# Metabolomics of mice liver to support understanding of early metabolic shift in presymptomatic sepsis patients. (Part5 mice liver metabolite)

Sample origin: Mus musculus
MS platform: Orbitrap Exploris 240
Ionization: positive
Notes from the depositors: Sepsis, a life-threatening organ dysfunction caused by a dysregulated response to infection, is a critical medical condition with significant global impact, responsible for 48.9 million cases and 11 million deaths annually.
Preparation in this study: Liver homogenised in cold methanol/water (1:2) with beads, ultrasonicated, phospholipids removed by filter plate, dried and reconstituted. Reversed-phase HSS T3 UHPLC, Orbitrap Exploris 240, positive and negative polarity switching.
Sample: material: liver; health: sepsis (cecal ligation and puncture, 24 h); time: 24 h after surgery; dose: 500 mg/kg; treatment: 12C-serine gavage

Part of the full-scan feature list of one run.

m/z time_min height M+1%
281.899 3.27 9.5e4 -
203.139 3.30 5.6e4 -
244.093 3.34 7.4e5 10
139.050 3.34 1.2e5 -
80.049 3.37 5.9e5 -
136.953 3.44 7.4e4 -
190.119 3.48 6.3e4 -
176.972 3.49 2.2e5 -
282.883 3.49 1.3e5 -
484.828 3.50 1.1e5 -
467.801 3.50 6.0e4 -
263.889 3.52 2.5e5 -
137.970 3.52 8.8e4 -
90.948 3.53 7.8e4 -
87.968 3.55 5.8e4 -
107.070 3.57 1.7e5 -
190.071 3.62 2.5e5 7
130.050 3.62 2.0e5 -
172.060 3.62 1.3e5 -
119.959 3.63 1.3e5 -
252.897 3.66 7.2e4 -
470.812 3.68 6.1e4 -
135.969 3.69 4.6e5 -
136.062 3.69 1.8e5 -
164.948 3.69 6.5e4 -
107.974 3.69 5.6e4 -
246.862 3.73 5.6e4 -
464.722 3.76 6.2e4 -
246.145 3.78 6.0e4 -
73.969 3.83 2.5e5 -
232.027 3.83 6.4e4 -
69.070 3.84 5.9e4 -
116.107 3.85 2.6e5 7
218.139 3.90 1.3e5 12
80.049 3.97 5.5e5 -
313.310 3.98 1.8e5 -
134.961 3.99 9.0e4 -
73.969 4.00 3.0e5 -
72.937 4.00 7.4e4 -
95.153 4.01 6.2e5 7
